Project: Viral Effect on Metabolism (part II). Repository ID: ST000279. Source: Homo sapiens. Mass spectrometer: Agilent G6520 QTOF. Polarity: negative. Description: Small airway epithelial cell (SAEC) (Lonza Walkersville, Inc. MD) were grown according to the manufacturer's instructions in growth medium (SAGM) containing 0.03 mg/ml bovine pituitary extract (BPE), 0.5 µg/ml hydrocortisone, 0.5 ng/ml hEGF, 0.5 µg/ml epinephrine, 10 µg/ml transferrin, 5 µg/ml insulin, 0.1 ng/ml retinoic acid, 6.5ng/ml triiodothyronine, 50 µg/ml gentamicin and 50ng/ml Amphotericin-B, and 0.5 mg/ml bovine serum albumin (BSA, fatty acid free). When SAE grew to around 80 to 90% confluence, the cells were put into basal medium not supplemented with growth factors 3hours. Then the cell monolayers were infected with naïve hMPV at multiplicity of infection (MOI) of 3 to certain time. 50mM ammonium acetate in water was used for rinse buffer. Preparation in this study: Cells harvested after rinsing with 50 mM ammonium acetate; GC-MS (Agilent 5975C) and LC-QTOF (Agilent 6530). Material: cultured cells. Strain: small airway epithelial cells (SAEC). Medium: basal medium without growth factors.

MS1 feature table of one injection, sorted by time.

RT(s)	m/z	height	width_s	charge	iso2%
486	214.143	1.3e3	10	-	-
487	250.034	1.6e3	15	-	-
487	404.232	1.3e3	74	-	-
488	341.025	1.8e3	9	-	-
489	214.146	1.5e3	18	-	-
489	317.091	1.3e3	7	-	-
489	609.362	1.2e3	55	-	-
490	446.273	1.2e3	12	-	-
493	174.959	2.2e3	43	-	-
494	459.311	1.7e3	12	-	-
494	195.045	1.5e3	25	-	-
494	289.119	1.5e3	32	-	-
494	287.220	1.4e3	5	-	-
494	258.922	1.4e3	155	-	-
494	489.298	1.2e3	17	-	-
495	244.985	1.6e3	20	-	-
495	446.266	1.5e3	7	-	-
496	165.023	1.8e3	44	-	-
496	269.244	1.6e3	6	-	-
496	183.011	1.5e3	13	-	-
496	285.264	1.5e3	21	-	-
496	391.233	1.4e3	13	-	-
496	117.000	1.3e3	17	-	-
497	194.986	1.8e3	48	-	-
498	443.085	1.4e3	14	-	-
499	352.091	1.8e3	44	-	-
499	459.304	1.6e3	7	-	-
499	178.984	1.3e3	33	-	-
500	234.047	1.6e3	9	-	-
500	390.249	1.5e3	59	-	-
501	119.138	1.3e3	5	-	-
502	248.050	2.4e3	13	-	-
502	304.169	1.3e3	15	-	-
504	591.341	1.3e3	22	-	-
505	377.186	1.6e3	11	-	-
505	434.280	1.5e3	24	-	-
505	156.952	1.4e3	9	-	-
505	272.086	1.3e3	63	-	-
505	470.249	1.3e3	24	-	-
506	261.128	1.8e3	63	-	-
506	372.115	1.6e3	29	-	-
506	369.104	1.2e3	24	-	-
506	474.270	1.2e3	20	-	-
508	263.102	2.0e3	37	-	-
509	315.251	1.7e3	123	-	-
509	273.018	1.3e3	18	-	-
510	489.290	1.4e3	20	-	-
510	462.277	1.4e3	24	-	-
510	404.228	1.2e3	7	-	-
511	594.962	1.7e3	227	-	-
511	269.242	1.6e3	11	-	-
512	449.284	1.7e3	26	-	-
512	383.123	1.4e3	41	-	-
512	183.016	1.3e3	20	-	-
514	475.297	1.7e3	65	-	-
514	250.034	1.7e3	6	-	-
514	344.991	1.6e3	25	-	-
514	489.300	1.4e3	20	-	-
515	244.988	1.3e3	29	-	-
515	404.231	1.3e3	15	-	-
516	210.917	1.9e3	46	-	-
516	391.238	1.8e3	32	-	-
516	365.247	1.7e3	23	-	-
516	254.023	1.6e3	75	-	-
516	390.246	1.4e3	43	-	-
517	377.188	1.5e3	27	-	-
518	269.245	1.8e3	18	-	-
518	487.281	1.4e3	55	-	-
518	415.157	1.4e3	24	-	-
519	430.974	1.6e3	121	-	-
519	463.286	1.5e3	30	-	-
520	235.182	2.3e3	125	-	-
520	352.856	1.4e3	142	-	-
521	215.035	2.0e3	8	-	-
521	339.194	1.5e3	24	-	-
521	443.095	1.5e3	10	-	-
521	307.158	1.4e3	19	-	-
522	461.284	1.8e3	6	-	-
522	443.090	1.6e3	54	-	-
522	304.169	1.5e3	16	-	-
522	369.101	1.4e3	38	-	-
523	307.020	2.0e3	7	-	-
523	145.034	1.7e3	133	-	-
524	844.946	1.3e3	83	-	-
525	489.289	1.6e3	23	-	-
525	210.920	1.5e3	16	-	-
525	317.094	1.3e3	51	-	-
526	609.367	1.3e3	41	-	-
526	435.275	1.2e3	21	-	-
527	423.098	1.5e3	32	-	-
527	251.018	1.2e3	9	-	-
528	195.044	1.4e3	15	-	-
529	497.279	1.2e3	18	-	-
530	275.053	1.3e3	27	-	-
531	487.283	1.9e3	30	-	-
531	316.064	1.6e3	28	-	-
531	472.252	1.3e3	25	-	-
531	267.027	1.3e3	22	-	-
532	463.283	1.5e3	7	-	-
532	250.979	1.4e3	14	-	-
532	462.274	1.4e3	19	-	-
532	661.367	1.3e3	43	1	-
533	276.050	2.1e3	78	-	-
533	265.031	2.1e3	28	-	-
533	635.361	1.4e3	38	-	-
533	488.271	1.3e3	19	-	-
533	515.282	1.3e3	33	-	-
534	341.028	2.3e3	103	-	-
534	446.265	1.7e3	16	-	-
535	305.035	1.2e3	11	-	-
536	307.017	2.0e3	100	-	-
536	329.093	1.4e3	67	-	-
537	361.186	1.7e3	10	-	-
537	277.053	1.7e3	8	-	-
538	388.134	2.5e3	449	-	-
538	344.996	1.3e3	35	-	-
539	339.193	1.4e3	20	-	-
539	431.176	1.3e3	20	-	-
539	441.110	1.3e3	43	-	-
539	405.082	1.3e3	14	-	-
541	316.065	1.7e3	13	-	-
541	383.118	1.3e3	9	-	-
542	463.275	1.7e3	6	-	-
542	475.293	1.6e3	16	-	-
543	309.082	1.4e3	61	-	-
544	194.986	1.8e3	133	-	-
544	317.098	1.3e3	13	-	-
545	258.924	1.3e3	9	-	-
546	459.308	1.7e3	10	-	-
546	244.984	1.3e3	17	-	-
546	609.359	1.3e3	16	1	-
547	254.025	1.3e3	18	-	-
548	361.190	1.9e3	314	-	-
548	609.364	1.4e3	20	-	-
548	404.233	1.2e3	14	-	-
549	475.300	2.0e3	8	-	-
549	327.014	1.8e3	14	-	-
549	435.276	1.6e3	23	-	-
549	377.192	1.6e3	13	-	-
549	186.114	1.3e3	18	-	-
551	263.102	2.1e3	11	-	-
552	121.029	2.1e3	24	-	-
552	372.117	1.5e3	18	-	-
552	254.076	1.4e3	15	-	-
553	271.022	2.5e3	8	-	-
553	269.246	1.7e3	16	-	-
553	446.272	1.6e3	40	-	-
553	494.292	1.5e3	36	-	-
554	183.009	1.4e3	46	-	-
554	781.471	1.4e3	263	-	-
554	277.053	1.4e3	19	-	-
554	317.093	1.3e3	10	-	-
554	287.044	1.3e3	36	-	-
555	488.275	1.4e3	5	-	-
555	254.960	1.3e3	20	-	-
556	489.291	1.9e3	14	-	-
556	390.249	1.8e3	42	-	-
556	474.266	1.5e3	20	-	-
556	250.044	1.3e3	9	-	-
557	347.013	1.7e3	65	-	-
557	957.971	1.2e3	14	-	-
559	369.105	1.4e3	9	-	-
559	488.266	1.4e3	4	-	-
559	116.999	1.3e3	43	-	-
560	377.189	1.6e3	26	-	-
560	515.293	1.4e3	7	-	-
560	195.041	1.4e3	8	-	-
562	462.284	1.7e3	9	-	-
562	420.248	1.2e3	15	-	-
563	232.923	2.1e3	110	-	-
563	312.989	1.6e3	88	-	-
563	435.271	1.6e3	11	-	-
563	273.018	1.5e3	52	-	-
563	345.000	1.3e3	9	-	-
564	591.337	1.5e3	40	-	-
564	423.102	1.3e3	30	-	-
564	244.984	1.3e3	8	-	-
564	267.032	1.2e3	43	-	-
565	132.998	2.4e3	201	-	-
565	307.020	1.9e3	22	-	-
565	210.917	1.7e3	44	-	-
565	383.121	1.7e3	6	-	-
565	502.249	1.6e3	10	-	-
565	404.230	1.3e3	8	-	-
566	391.235	2.0e3	27	-	-
566	476.297	1.3e3	27	-	-
566	462.277	1.3e3	13	-	-
566	415.157	1.2e3	37	-	-
567	261.127	2.1e3	103	-	-
567	317.095	1.4e3	12	-	-
569	277.051	1.4e3	9	-	-
569	488.275	1.3e3	9	-	-
570	397.139	1.6e3	66	-	-
570	417.269	1.3e3	10	-	-
571	486.254	1.2e3	33	-	-
572	265.027	1.6e3	7	-	-
572	372.116	1.5e3	30	-	-
572	254.023	1.5e3	43	-	-
572	365.245	1.5e3	12	-	-
572	408.276	1.2e3	16	-	-
